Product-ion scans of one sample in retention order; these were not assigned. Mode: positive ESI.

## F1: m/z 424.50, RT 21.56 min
Peak m/z	Int. [%]
415.3270	100.0
403.3241	73.7
405.3342	68.8
421.3346	64.3
385.3109	55.9
387.3260	37.4
401.3364	36.3
413.3387	34.9
416.3224	28.4
417.3228	26.7
404.3250	25.6
419.3282	24.7
389.3301	24.7
361.3072	24.5
375.3245	23.5
311.1857	21.9
411.3243	21.8
377.3376	20.4
422.3369	20.3
181.0496	20.0
406.3417	19.6
407.3274	19.5

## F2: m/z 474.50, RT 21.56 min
Peak m/z	Int. [%]
449.3629	100.0
431.3525	90.8
467.3745	88.5
413.3423	79.0
465.3606	60.0
279.2336	54.7
463.3447	52.7
277.2170	51.2
433.3687	49.3
447.3482	44.4
405.3698	42.7
291.2328	42.4
468.3792	40.1
459.3041	39.2
445.3329	38.4
450.3694	38.2
403.3552	36.9
415.3531	36.7
429.3407	36.4
223.1692	35.9
319.2422	35.0
455.3556	34.9

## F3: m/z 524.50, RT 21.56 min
Peak m/z	Int. [%]
501.3930	100.0
505.3272	78.2
519.4024	66.5
517.3871	57.3
499.3788	56.7
513.3572	55.1
507.3407	50.6
515.3707	49.9
502.3978	39.3
506.3317	34.9
503.4074	33.9
405.3009	29.4
520.4059	29.3
483.3828	28.8
521.4200	28.7
279.2324	28.5
475.3820	27.7
503.3164	26.0
518.3927	25.1
493.3882	25.1
473.3642	24.9
491.3746	23.1

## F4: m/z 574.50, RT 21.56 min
Peak m/z	Int. [%]
557.3639	100.0
559.3901	99.6
555.3473	68.2
558.3690	46.1
560.3967	41.0
551.3676	40.8
561.4098	38.7
556.3484	36.4
519.4048	34.3
552.3989	28.9
553.3998	23.7
563.4178	22.9
537.4160	21.4
550.6271	20.1
279.2335	19.9
517.3896	19.2
571.3398	17.4
562.4157	15.8
520.4048	14.1
501.3926	13.4
550.3588	12.0
521.4150	11.3

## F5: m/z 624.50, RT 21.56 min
Peak m/z	Int. [%]
605.4177	100.0
603.4037	93.7
619.4261	79.8
601.3875	77.6
610.1811	76.9
607.4492	72.9
613.3261	71.2
184.0732	70.4
621.4144	68.3
615.3527	61.3
613.4368	58.3
609.4537	56.8
614.4485	55.2
573.4481	54.5
355.0705	50.5
589.4447	49.4
617.3810	47.7
611.1851	45.9
606.4301	45.9
602.3853	45.0
604.4089	41.5
615.4495	41.2

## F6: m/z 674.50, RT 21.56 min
Peak m/z	Int. [%]
184.0728	100.0
545.3090	67.9
663.4330	47.5
657.4275	37.6
601.3682	35.8
651.4479	35.3
527.2993	34.7
323.1854	34.0
489.2468	32.0
546.3118	29.1
665.4379	28.5
661.4090	27.1
433.1855	25.3
664.4244	24.9
659.4089	24.7
671.4150	24.2
669.3967	22.4
661.5253	22.1
415.1725	22.1
267.1236	21.7
658.4245	20.0
471.2368	20.0

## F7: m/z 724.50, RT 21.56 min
Peak m/z	Int. [%]
701.5582	100.0
184.0732	84.0
702.5648	52.4
703.5644	16.9
719.5619	11.7
680.4440	9.0
185.0764	8.3
720.5675	6.1
717.4511	5.6
707.4657	5.2
681.4426	5.0
701.3918	4.3
714.4992	4.0
718.5576	4.0
713.4743	3.8
704.5771	3.7
715.4901	3.6
716.5079	3.5
706.4776	3.5
721.5547	3.3
712.5030	3.2
703.4241	3.1

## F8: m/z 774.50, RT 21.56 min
Peak m/z	Int. [%]
758.5667	100.0
184.0724	76.9
759.5714	57.3
756.5516	30.7
760.5734	26.1
757.5544	24.5
770.5214	20.0
772.5737	17.6
761.5620	12.5
185.0773	10.7
771.5093	8.9
737.4467	8.0
755.5267	6.9
768.4990	6.7
754.5308	5.5
767.5152	5.0
766.5524	5.0
765.5541	4.2
769.5352	4.2
762.5527	4.0
758.2217	3.6
753.4811	3.5

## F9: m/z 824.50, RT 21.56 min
Peak m/z	Int. [%]
820.5209	100.0
806.5657	73.6
821.5235	51.7
818.5084	43.3
807.5634	39.0
808.5782	33.4
804.5475	29.7
184.0723	27.1
822.5259	24.1
819.5065	23.8
805.5529	18.6
809.5744	18.5
761.4500	16.3
802.5338	15.4
814.5519	15.1
815.5541	13.4
803.5330	10.9
816.5557	10.0
759.4330	8.9
762.4536	8.7
817.5372	7.9
801.5674	7.2

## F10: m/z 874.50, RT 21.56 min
Peak m/z	Int. [%]
599.5014	100.0
603.5331	82.7
859.5298	59.9
852.5161	59.6
870.5456	54.8
575.5110	42.2
871.5541	40.7
861.4972	39.7
853.5294	38.1
864.5633	37.2
854.5294	36.5
600.5038	36.2
577.5175	36.0
850.5403	35.2
857.5138	34.2
872.5476	34.0
867.5282	33.8
856.5582	32.5
604.5349	32.0
851.5203	31.8
855.5257	31.4
858.5132	30.3

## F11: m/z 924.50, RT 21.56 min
Peak m/z	Int. [%]
901.5182	100.0
627.5339	82.3
909.5629	65.4
902.5403	62.3
916.6275	61.6
914.4655	44.4
921.5021	43.7
908.5613	43.5
905.5952	41.4
910.6151	40.7
915.5903	36.9
904.5745	36.8
905.5389	36.8
911.4810	34.1
903.5852	34.0
913.0171	33.9
907.6599	33.0
924.4933	32.4
904.5176	32.0
903.5237	31.2
919.5654	29.5
914.6049	28.6

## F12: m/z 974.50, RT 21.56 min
Peak m/z	Int. [%]
955.6451	100.0
961.4877	73.4
491.3707	56.3
963.5110	56.1
513.3601	54.1
959.6036	53.8
489.3593	53.1
529.3245	52.9
956.6285	50.5
505.3265	48.9
525.3010	48.7
967.6558	48.6
954.6542	48.4
487.3415	43.8
515.3679	41.1
966.6045	41.0
557.3314	40.9
951.6326	40.8
507.3421	39.9
543.2852	39.8
972.6388	38.9
503.3233	38.2

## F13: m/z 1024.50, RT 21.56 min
Peak m/z	Int. [%]
1007.6164	100.0
543.2761	84.1
1009.6234	73.6
527.3054	69.6
567.2824	66.3
1022.6888	64.9
1009.4999	55.3
1012.5776	54.1
565.2549	53.3
1021.6658	52.7
1006.6592	52.5
557.3629	52.0
1017.6645	50.2
579.3428	49.9
1000.6446	48.5
568.2941	48.5
571.3298	47.5
1016.6759	47.3
539.3683	47.2
569.3039	44.6
1001.5753	43.2
1019.5816	42.4

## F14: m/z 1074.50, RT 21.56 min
Peak m/z	Int. [%]
1067.5978	100.0
1053.6184	90.2
1062.6792	83.2
1059.5339	79.5
571.3298	75.6
1062.6036	70.4
1054.6088	66.1
567.2667	64.8
1055.6620	64.5
597.3354	63.7
1070.6849	63.0
1061.6731	62.8
533.3861	61.4
1063.5930	60.9
1065.6128	58.9
615.3178	57.7
1068.6290	57.3
543.2807	56.8
559.3930	56.3
557.3442	54.8
613.3166	54.7
575.3652	54.4

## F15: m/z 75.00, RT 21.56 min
Peak m/z	Int. [%]
59.0484	100.0
53.0008	16.6
60.0469	8.3
61.0268	7.9
53.0372	6.4
51.0225	5.7
69.0421	5.5
72.0817	4.2
70.0633	3.9
72.0460	2.5

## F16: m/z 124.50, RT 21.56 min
Peak m/z	Int. [%]
59.0482	100.0
118.0850	76.0
121.0265	35.1
73.0640	32.7
122.0966	27.6
58.0641	27.4
65.0376	27.2
108.0781	24.7
77.0372	21.2
59.0707	17.9
107.0744	16.5
91.0538	15.7
120.0821	15.6
55.0532	14.1
72.0794	13.2
103.0548	13.1
119.0835	11.3
89.0582	10.1
67.0537	9.5
119.0561	8.8
61.0293	8.8
80.0462	8.5

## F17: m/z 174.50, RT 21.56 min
Peak m/z	Int. [%]
158.1548	100.0
149.0238	26.3
159.1569	15.2
170.0969	13.6
135.0450	13.3
163.1198	12.2
157.0853	11.8
102.0916	11.4
73.0654	11.1
133.0996	11.1
152.1429	10.4
91.0547	9.4
107.0490	8.9
77.0393	8.9
93.0648	8.8
161.1033	8.4
69.0707	8.3
159.0742	8.2
119.0550	8.1
79.0542	7.8
57.0704	7.7
117.0599	7.6

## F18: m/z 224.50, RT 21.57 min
Peak m/z	Int. [%]
205.1588	100.0
149.0238	77.9
219.1766	26.7
161.1271	25.6
163.1467	24.8
206.1621	24.0
220.1852	23.9
93.0702	21.7
159.0660	21.4
119.0864	19.5
91.0541	19.4
203.1427	18.6
135.1143	18.5
217.1085	18.2
177.1286	18.2
221.1563	17.0
207.1629	16.8
133.0999	16.8
177.0560	16.7
149.0964	15.3
107.0857	15.3
79.0537	15.2

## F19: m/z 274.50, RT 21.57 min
Peak m/z	Int. [%]
149.0231	100.0
150.0260	12.1
205.0865	8.2
81.0698	6.6
256.2974	6.5
95.0863	6.2
67.0550	5.6
270.2814	4.7
57.0700	4.2
121.0277	3.5
121.1012	3.4
93.0697	3.0
251.2022	3.0
109.1022	3.0
133.0998	2.9
263.2387	2.8
107.0853	2.7
69.0705	2.6
135.1151	2.6
79.0554	2.3
123.1153	2.3
119.0844	2.1

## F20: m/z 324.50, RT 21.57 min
Peak m/z	Int. [%]
313.2722	100.0
312.3582	81.1
291.2318	25.0
305.2487	23.1
304.2995	22.2
314.2771	21.8
281.2355	21.6
95.0847	20.1
279.2300	18.9
309.2420	18.3
307.2502	16.9
319.2296	16.4
147.0800	16.4
151.0993	16.2
239.2386	15.1
123.1154	14.5
69.0694	14.2
57.0687	14.0
81.0674	12.7
303.2368	12.5
253.2264	12.1
311.2573	12.0

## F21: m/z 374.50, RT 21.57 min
Peak m/z	Int. [%]
149.0227	100.0
338.3383	62.7
359.2901	54.2
132.0997	52.8
355.2690	45.8
365.1819	42.5
355.0739	41.4
361.3078	36.0
357.2759	33.7
195.1212	32.5
363.3132	28.1
353.2577	26.8
181.0476	25.5
367.3359	24.1
86.0951	23.5
333.2851	21.1
319.2450	21.0
133.0971	20.4
235.1747	19.0
341.2488	19.0
135.1160	18.3
360.3630	18.0

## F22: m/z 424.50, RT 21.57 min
Peak m/z	Int. [%]
415.3246	100.0
403.3260	76.5
421.3362	66.5
405.3363	63.8
385.3136	61.7
387.3284	42.2
401.3374	37.3
413.3419	36.9
361.3112	33.7
411.3271	30.7
419.3174	30.1
416.3190	29.7
404.3224	28.1
406.3300	25.2
422.3425	25.1
389.3392	23.3
375.3267	23.2
417.3297	22.8
377.3401	22.7
407.3264	22.2
181.0496	17.9
133.0996	17.4

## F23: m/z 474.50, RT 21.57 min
Peak m/z	Int. [%]
449.3640	100.0
431.3527	89.5
467.3731	80.3
413.3423	67.6
465.3639	63.2
463.3517	55.3
447.3495	55.3
277.2174	52.1
405.3722	51.0
433.3686	49.0
279.2336	48.5
450.3694	46.3
445.3341	45.6
223.1695	45.1
457.3684	40.6
429.3379	39.2
455.3548	39.0
437.3447	38.9
415.3548	38.2
291.2336	38.1
432.3554	36.2
461.3280	35.4

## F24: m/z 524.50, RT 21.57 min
Peak m/z	Int. [%]
501.3949	100.0
505.3314	78.3
519.4047	62.9
517.3903	61.9
499.3806	50.7
513.3560	47.0
507.3443	44.5
502.3985	43.8
515.3732	43.3
506.3371	34.8
503.4064	34.2
521.4183	31.1
483.3835	29.7
405.3021	27.7
520.4085	26.4
279.2328	25.7
475.3848	24.7
473.3672	22.3
491.3767	22.2
500.3842	22.2
503.3212	22.0
518.3947	21.8

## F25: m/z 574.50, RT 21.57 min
Peak m/z	Int. [%]
559.3890	100.0
557.3613	95.0
555.3439	57.3
561.4070	45.3
558.3665	41.7
556.3453	40.1
551.3674	35.7
560.3948	34.9
552.3923	27.6
519.4037	27.2
563.4216	19.4
279.2320	18.0
550.6267	17.6
562.4085	17.6
571.3333	16.9
553.3972	16.7
537.4132	16.1
567.2809	15.2
517.3878	14.0
501.3907	13.1
550.3542	13.0
571.4258	10.6

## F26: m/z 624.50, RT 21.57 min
Peak m/z	Int. [%]
605.4196	100.0
603.4107	91.1
601.3875	80.0
621.4133	79.4
611.3823	79.3
610.1805	73.4
184.0733	71.8
619.4146	70.3
606.4187	67.6
617.3940	66.6
613.3265	64.6
607.4473	63.5
615.4464	60.6
613.4353	54.0
609.4520	53.3
618.4061	52.5
615.3501	48.3
604.4015	46.5
589.4452	46.3
355.0690	45.8
612.1754	44.9
620.4221	44.5

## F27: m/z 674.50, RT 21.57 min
Peak m/z	Int. [%]
184.0735	100.0
545.3124	65.1
323.1873	41.9
601.3737	40.5
489.2491	38.9
651.4470	37.3
527.2996	37.2
663.4263	36.0
546.3115	31.3
657.4337	31.1
665.4354	29.6
433.1834	27.2
661.4081	27.2
661.5027	24.8
415.1779	23.4
659.4150	23.3
658.4470	22.7
664.4384	22.3
267.1237	21.6
669.4064	20.9
471.2423	19.4
650.4460	18.9

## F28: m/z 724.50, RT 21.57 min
Peak m/z	Int. [%]
701.5597	100.0
184.0737	89.4
702.5631	53.5
703.5687	20.9
680.4396	17.4
719.5685	13.0
185.0768	12.0
681.4479	8.8
715.5051	6.9
714.4721	5.9
705.5030	5.9
701.4009	5.8
664.4728	5.7
704.5679	5.7
706.5288	5.5
707.5165	5.4
709.4116	5.3
720.5683	5.3
540.4804	4.8
708.5092	4.3
703.4273	3.9
721.5422	3.8

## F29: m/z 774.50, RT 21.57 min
Peak m/z	Int. [%]
758.5701	100.0
184.0730	73.7
759.5739	45.8
756.5501	28.9
760.5797	24.7
757.5564	23.7
770.5217	19.2
772.5754	18.8
185.0756	12.5
771.5289	12.3
768.5229	10.6
737.4514	8.5
761.5815	7.2
754.5336	6.8
769.5502	6.7
767.5296	5.7
766.5569	4.5
762.5751	4.2
755.5209	3.7
723.5494	3.6
738.4507	3.6
752.5172	3.6

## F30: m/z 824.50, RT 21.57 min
Peak m/z	Int. [%]
820.5211	100.0
806.5645	81.9
821.5229	54.7
807.5684	44.9
818.5092	43.1
808.5771	37.1
184.0725	33.2
804.5450	30.8
822.5274	26.9
819.5095	24.6
809.5765	20.2
761.4461	18.2
814.5450	16.0
805.5549	14.5
816.5443	12.6
803.5379	12.1
802.5327	11.7
815.5561	11.0
810.5693	9.8
759.4282	8.4
762.4480	7.7
812.5260	6.9

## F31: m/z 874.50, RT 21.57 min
Peak m/z	Int. [%]
599.5056	100.0
603.5311	95.6
870.5470	64.5
852.5358	55.9
872.5316	53.2
855.5574	51.7
859.5471	51.2
575.5061	47.9
600.5200	47.5
854.5297	46.4
853.5103	45.6
863.5646	38.6
858.5575	35.2
851.5236	35.1
861.5483	31.0
871.5828	27.4
864.5643	26.8
857.5693	25.7
867.5308	24.2
627.5330	23.7
601.5193	23.4
865.5427	23.0

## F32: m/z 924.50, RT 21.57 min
Peak m/z	Int. [%]
627.5364	100.0
901.5181	98.5
903.5223	75.0
909.5446	63.7
911.5687	61.8
913.6157	60.8
907.5544	59.8
902.5424	59.6
913.4651	50.3
915.5714	50.2
904.5729	43.3
922.4843	42.8
912.5504	39.6
919.4906	38.6
906.6329	38.5
910.5693	38.5
625.5200	36.9
513.3552	34.8
489.3563	34.0
628.5356	31.3
918.6008	29.0
922.0062	29.0

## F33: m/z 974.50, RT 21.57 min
Peak m/z	Int. [%]
505.3240	100.0
529.3271	96.7
489.3484	76.2
533.3758	72.1
491.3698	66.5
962.6282	64.5
513.3458	55.2
531.3383	54.3
467.3737	47.3
527.3093	47.1
503.3106	42.4
549.3202	41.7
507.3425	41.5
964.6354	40.2
965.5616	40.1
967.6150	39.5
541.3838	37.1
515.3658	36.8
557.3566	33.8
559.3930	33.3
963.6072	32.7
960.6227	32.6

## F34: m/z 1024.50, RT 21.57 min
Peak m/z	Int. [%]
555.3435	100.0
1019.6008	92.0
527.3076	85.6
567.2809	85.5
571.3381	84.4
1022.7253	83.2
1019.6733	81.7
1004.6619	80.8
529.3175	80.1
543.2827	79.8
1020.5959	76.1
557.3555	75.6
1016.6389	74.6
541.3781	73.4
597.3426	71.6
1021.6344	71.1
1017.6070	70.8
579.3439	70.6
1007.6066	63.6
505.3269	62.4
1022.6353	60.8
533.3828	59.1

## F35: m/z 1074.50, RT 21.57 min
Peak m/z	Int. [%]
1057.6404	100.0
575.3771	95.8
559.3996	84.8
1072.5673	83.9
1063.6290	81.7
1067.6140	81.7
595.3160	79.3
597.3477	78.1
1071.6067	76.5
1071.6997	70.8
569.2908	70.7
1063.7150	70.6
1068.6451	68.9
1061.6208	68.5
1059.5958	66.7
533.3745	63.1
1057.4807	62.5
1065.6483	61.2
1061.7369	61.1
613.3213	60.7
555.3548	60.3
543.2791	57.2

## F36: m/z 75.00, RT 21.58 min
Peak m/z	Int. [%]
59.0474	100.0
61.0282	14.2
53.0018	13.0
60.0457	11.3
69.0433	10.8
53.0369	8.1
65.0354	5.1
70.0656	4.6
51.0229	4.0
58.8681	3.1
55.0536	2.9

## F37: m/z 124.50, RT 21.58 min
Peak m/z	Int. [%]
118.0860	100.0
59.0482	83.1
65.0369	38.9
58.0642	32.5
73.0642	27.1
108.0770	26.3
106.0632	24.5
77.0374	24.2
109.0087	23.7
122.0910	23.4
121.0289	18.0
79.0511	17.3
91.0517	17.2
59.0709	16.7
80.0516	16.5
72.0790	16.2
55.0527	16.1
93.0545	15.8
109.0725	15.4
114.0892	12.4
120.0837	12.1
103.0535	11.8

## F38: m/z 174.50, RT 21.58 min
Peak m/z	Int. [%]
158.1552	100.0
149.0244	35.3
135.1026	16.6
77.0392	12.3
158.0999	12.2
91.0522	11.5
171.1484	11.4
102.0915	11.3
163.1312	11.1
93.0652	10.7
162.1149	10.6
157.0896	10.1
121.0285	10.0
79.0546	9.9
159.1590	9.9
135.0449	9.7
55.0550	9.4
57.0714	9.3
148.0769	9.2
73.0644	9.2
81.0705	8.9
172.1072	8.8

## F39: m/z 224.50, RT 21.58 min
Peak m/z	Int. [%]
205.1583	100.0
149.0235	80.2
219.1723	28.7
119.0847	27.9
121.1013	24.8
145.1014	23.1
206.1614	22.9
220.1897	22.6
163.1487	22.0
93.0684	21.1
203.1446	20.7
79.0541	20.1
177.1266	18.1
91.0543	17.4
131.0846	16.9
67.0535	16.4
161.1337	16.0
95.0873	15.9
135.1174	15.8
81.0698	15.6
121.0275	15.0
105.0688	14.9

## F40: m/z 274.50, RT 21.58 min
Peak m/z	Int. [%]
149.0230	100.0
150.0249	14.0
205.0852	6.5
81.0701	4.2
256.2989	3.9
121.0277	3.8
67.0546	3.6
270.2773	3.5
57.0709	3.3
95.0846	3.1
263.2334	2.1
107.0840	2.0

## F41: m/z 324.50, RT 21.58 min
Peak m/z	Int. [%]
313.2719	100.0
312.3606	65.5
291.2323	27.6
305.2456	24.8
304.3000	23.6
314.2759	22.5
311.2615	15.5
151.0955	15.2
239.2317	14.0
279.2301	14.0
147.0794	12.9
309.2393	12.7
281.2307	12.6
133.0951	11.9
57.0682	11.7
313.3608	11.2
307.2567	10.0
81.0686	9.9
261.2239	9.4
287.2433	9.4
91.0512	9.0
163.1066	8.7

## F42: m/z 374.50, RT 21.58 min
Peak m/z	Int. [%]
149.0239	100.0
338.3405	57.4
359.2946	51.0
365.1862	44.6
133.0982	42.2
132.1005	37.8
361.3099	31.7
195.1231	30.3
349.2753	29.2
357.2803	25.3
363.3076	23.9
368.3193	21.9
129.0556	21.7
369.3571	21.5
181.0492	20.3
121.1016	20.1
267.0000	19.8
352.3138	18.6
355.0679	18.2
337.2646	18.2
366.2828	18.1
343.2643	17.9

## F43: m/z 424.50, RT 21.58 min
Peak m/z	Int. [%]
415.3348	100.0
403.3247	89.0
421.3380	85.7
405.3335	83.3
385.3101	67.1
387.3263	51.6
401.3303	43.4
419.3246	39.1
416.3196	38.9
413.3403	37.9
361.3129	34.4
389.3394	31.2
417.3329	30.6
422.3404	29.7
404.3262	29.1
181.0506	27.9
311.1843	26.2
391.3245	24.8
133.0964	23.9
411.3254	23.5
407.3319	23.1
406.3346	22.6

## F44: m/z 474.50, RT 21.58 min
Peak m/z	Int. [%]
449.3622	100.0
431.3519	98.0
467.3724	78.5
413.3423	77.7
447.3470	67.6
465.3636	61.9
277.2179	55.9
463.3480	52.5
223.1690	52.5
445.3334	52.2
433.3660	49.2
415.3569	48.9
455.3551	48.3
457.3665	48.0
405.3718	46.8
279.2334	46.6
437.3424	45.4
291.2336	44.0
468.3821	43.6
450.3661	43.5
459.2989	43.4
429.3377	41.9

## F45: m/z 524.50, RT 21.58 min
Peak m/z	Int. [%]
501.3929	100.0
505.3289	78.7
519.4011	65.1
517.3864	61.5
499.3786	55.3
507.3428	49.4
513.3552	49.4
515.3717	45.8
502.3959	43.4
503.3215	35.9
506.3321	34.4
521.4175	33.6
503.4059	32.2
279.2322	28.9
475.3830	27.3
520.4069	26.5
483.3832	25.7
405.3016	25.3
518.3897	25.1
508.3505	22.8
491.3734	22.4
473.3651	22.1

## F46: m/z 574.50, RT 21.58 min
Peak m/z	Int. [%]
559.3884	100.0
557.3583	92.0
555.3431	58.6
561.4045	40.9
558.3641	38.9
551.3661	37.9
560.3922	35.9
552.3885	29.2
553.3760	25.8
556.3452	25.3
519.4024	23.6
550.6275	18.7
571.3362	18.5
279.2300	17.5
563.4144	17.5
562.4125	16.7
565.3964	15.8
537.4164	15.2
550.3605	14.6
567.2863	12.7
517.3904	12.1
569.4102	12.0

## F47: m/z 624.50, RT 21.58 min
Peak m/z	Int. [%]
605.4223	100.0
601.3875	92.0
603.4073	83.3
613.3269	72.6
184.0733	71.4
607.4455	70.8
613.4463	70.6
621.4131	69.9
619.4033	63.9
615.4575	63.0
609.4460	58.2
610.1820	55.5
611.3542	54.8
620.4169	53.3
573.4425	48.9
617.3814	48.8
604.4130	47.9
614.4603	47.7
602.3937	47.4
589.4420	47.2
355.0697	46.2
606.4361	46.0

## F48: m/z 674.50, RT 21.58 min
Peak m/z	Int. [%]
184.0738	100.0
545.3116	73.0
657.4283	49.1
663.4288	48.2
601.3745	41.4
651.4405	39.4
665.4263	38.5
527.3036	38.0
489.2519	37.5
546.3152	35.0
323.1887	34.4
661.4160	34.3
650.4446	30.7
664.4438	29.4
433.1858	27.4
267.1258	25.5
658.4272	24.9
659.3994	24.6
471.2399	23.3
652.4515	20.4
415.1763	20.0
667.4605	19.8

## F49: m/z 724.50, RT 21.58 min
Peak m/z	Int. [%]
701.5565	100.0
184.0726	83.8
702.5591	51.8
703.5615	17.9
680.4382	15.9
681.4421	10.8
719.5710	9.9
185.0742	9.3
715.5157	9.1
704.5577	8.2
707.3744	8.1
664.4653	6.8
701.4161	6.1
707.5032	6.0
709.4449	5.9
720.5530	5.8
713.4996	4.6
702.4190	4.3
713.4239	4.2
682.4391	3.9
718.5587	3.7
540.4732	3.7

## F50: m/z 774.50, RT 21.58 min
Peak m/z	Int. [%]
758.5681	100.0
184.0729	71.4
759.5724	51.1
757.5528	26.0
756.5564	24.9
760.5822	20.7
772.5590	17.1
770.5162	16.7
185.0770	14.2
761.5789	9.5
768.5261	8.7
771.5077	8.6
737.4567	5.2
769.5422	4.9
753.5712	4.3
767.5023	4.2
754.5265	3.8
738.4620	3.7
766.5461	3.5
765.5264	3.3
755.5482	3.0
760.2264	2.9

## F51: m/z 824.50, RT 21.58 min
Peak m/z	Int. [%]
820.5220	100.0
806.5663	62.1
821.5262	54.3
818.5069	42.9
807.5731	33.5
808.5833	28.3
822.5252	26.2
804.5520	25.6
184.0734	24.5
819.5121	21.8
761.4528	19.0
805.5442	16.5
802.5388	16.1
814.5579	15.6
815.5465	11.1
809.5818	10.8
810.5754	10.2
803.5311	9.7
816.5552	9.0
762.4618	8.5
759.4316	8.3
817.5630	5.4

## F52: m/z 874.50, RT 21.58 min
Peak m/z	Int. [%]
853.5306	100.0
852.5190	73.5
603.5338	71.8
858.5485	67.4
856.5681	61.7
871.5460	58.5
599.4997	56.7
874.5080	56.6
859.5516	55.4
872.5323	52.8
869.5446	52.6
854.5222	51.6
857.5597	49.6
870.5438	49.5
855.5513	44.0
861.5348	43.5
868.5594	43.2
860.5441	39.7
854.5920	38.3
867.5385	37.4
862.5614	36.1
851.6117	35.8

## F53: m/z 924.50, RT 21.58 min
Peak m/z	Int. [%]
901.5173	100.0
910.5907	74.0
902.4893	72.7
905.4985	69.3
627.5296	64.4
489.3523	62.1
913.5585	61.7
915.6041	59.6
904.5095	55.6
921.4897	51.6
628.5380	50.3
491.3444	49.4
909.5562	49.0
907.5746	44.5
911.5942	43.3
845.5009	41.7
903.5038	39.8
919.5218	39.0
907.5122	38.8
908.5728	38.7
917.4812	37.7
902.5969	36.1

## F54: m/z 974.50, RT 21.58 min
Peak m/z	Int. [%]
505.3214	100.0
963.4797	99.2
955.6497	78.8
965.6204	78.2
529.3251	73.9
513.3441	73.2
489.3528	70.1
543.2867	67.2
527.3151	64.4
956.6180	61.5
545.2872	60.6
533.3768	59.0
503.3147	55.5
951.5964	54.9
487.3331	52.6
972.6306	51.8
521.2474	51.8
491.3658	49.5
555.3347	48.7
960.6061	47.8
969.6571	46.7
507.3434	45.7

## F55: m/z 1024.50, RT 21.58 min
Peak m/z	Int. [%]
533.3694	100.0
1017.6342	97.7
1009.6227	93.0
1007.5851	88.0
559.3940	81.3
1006.6575	80.6
1013.6407	77.6
579.3362	71.3
551.3069	70.7
1011.6019	70.2
529.3328	67.2
1022.7621	66.3
557.3515	65.5
1014.6013	62.8
513.3528	61.8
565.2562	61.5
525.2959	61.3
1002.6664	59.7
567.2878	59.5
571.3279	58.5
539.3723	56.8
1005.6508	56.7

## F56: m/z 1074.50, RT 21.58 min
Peak m/z	Int. [%]
1053.6097	100.0
1065.6588	82.5
1067.6392	81.0
1051.5464	73.7
1062.6245	70.7
1051.7188	68.8
1052.5861	68.6
1071.5651	66.0
1069.6836	62.7
567.2768	62.6
613.3281	61.4
1052.7880	60.8
1070.7054	59.7
1063.7393	57.7
1069.5504	54.5
1061.5154	51.1
1056.6116	50.9
1063.6407	49.5
597.3507	49.4
619.3257	48.9
1061.6929	47.7
1067.7062	47.7

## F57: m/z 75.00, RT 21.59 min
Peak m/z	Int. [%]
59.0494	100.0
53.0033	18.1
69.0459	16.7
60.0467	14.3
61.0293	8.0
70.0672	7.8
53.0392	7.1
55.0554	5.5
51.0238	4.9
60.0817	4.3
67.0542	4.3
65.0384	3.5
73.0634	3.4
58.0306	2.3
58.8659	2.2
72.0426	2.1

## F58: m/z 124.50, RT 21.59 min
Peak m/z	Int. [%]
118.0849	100.0
59.0493	87.4
58.0655	63.0
121.0289	39.0
73.0645	35.8
65.0382	33.7
122.0956	30.2
108.0795	29.5
77.0376	26.0
79.0521	25.3
72.0832	20.2
107.0686	19.0
61.0311	17.0
53.0386	16.7
59.0727	16.2
120.0814	14.8
115.0531	14.5
91.0535	14.3
109.0089	14.0
121.0912	13.6
93.0645	13.4
96.0802	10.7

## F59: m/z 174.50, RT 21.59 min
Peak m/z	Int. [%]
158.1544	100.0
149.0222	38.1
135.1069	16.8
102.0920	16.6
159.1571	13.3
162.1147	11.4
172.1137	11.0
57.0699	10.7
163.1298	10.5
93.0692	10.3
151.1249	10.2
59.0489	10.1
170.0974	9.7
150.1274	9.5
135.0459	8.9
131.0788	8.7
165.0633	8.5
153.1263	8.5
133.0980	8.4
156.0798	8.1
117.0636	8.0
158.0996	8.0

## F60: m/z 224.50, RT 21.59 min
Peak m/z	Int. [%]
205.1591	100.0
149.0225	86.7
220.1815	34.9
163.1461	32.4
95.0865	29.3
93.0706	29.1
91.0542	24.8
81.0703	23.6
219.1708	23.1
119.0833	22.5
145.1009	22.0
107.0869	21.3
121.1015	20.3
129.0687	19.7
131.0845	19.6
206.1623	19.4
133.1015	19.0
67.0547	18.8
217.1069	17.2
135.0815	17.2
207.1639	17.1
149.0943	17.0

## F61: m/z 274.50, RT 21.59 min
Peak m/z	Int. [%]
149.0219	100.0
150.0264	12.1
205.0839	8.3
256.2990	6.4
81.0684	6.0
95.0849	5.9
270.2771	5.1
67.0526	4.2
121.0266	3.7
57.0691	3.3
135.1129	3.2
121.0994	3.1
251.1965	2.9
133.0992	2.8
123.1159	2.7
109.0987	2.6
149.1312	2.3
119.0843	2.3
261.2181	2.2
107.0828	2.2
93.0682	2.1

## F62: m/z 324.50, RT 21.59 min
Peak m/z	Int. [%]
312.3630	100.0
313.2756	90.2
314.2772	35.8
305.2469	35.5
304.2980	35.4
279.2327	28.7
291.2363	28.3
249.1862	25.9
95.0844	25.0
311.2533	24.8
307.2640	23.2
313.3658	22.6
309.2434	21.6
147.0812	20.4
151.1032	19.9
239.2385	18.4
257.2488	17.5
57.0696	17.5
133.0985	16.7
69.0698	16.1
121.1008	15.7
319.2812	15.7

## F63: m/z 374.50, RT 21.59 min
Peak m/z	Int. [%]
149.0238	100.0
338.3397	68.3
359.2946	56.8
355.2762	45.1
132.1014	40.0
365.1867	38.5
371.2941	31.3
195.1236	30.4
133.0980	30.2
363.3085	29.3
357.2833	28.2
181.0508	25.3
365.2565	25.2
355.0740	22.0
368.3134	19.9
333.2962	19.8
129.0548	19.7
135.1165	19.6
317.2468	19.6
367.3098	19.4
369.2739	19.1
121.1016	19.1

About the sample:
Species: Homo sapiens
Mass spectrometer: TripleTOF 5600+
Sample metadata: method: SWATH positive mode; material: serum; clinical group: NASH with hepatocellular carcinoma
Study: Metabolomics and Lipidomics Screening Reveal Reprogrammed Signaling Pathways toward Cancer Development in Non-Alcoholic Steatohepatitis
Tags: NASH, HCC, Cancer, Metabolomics
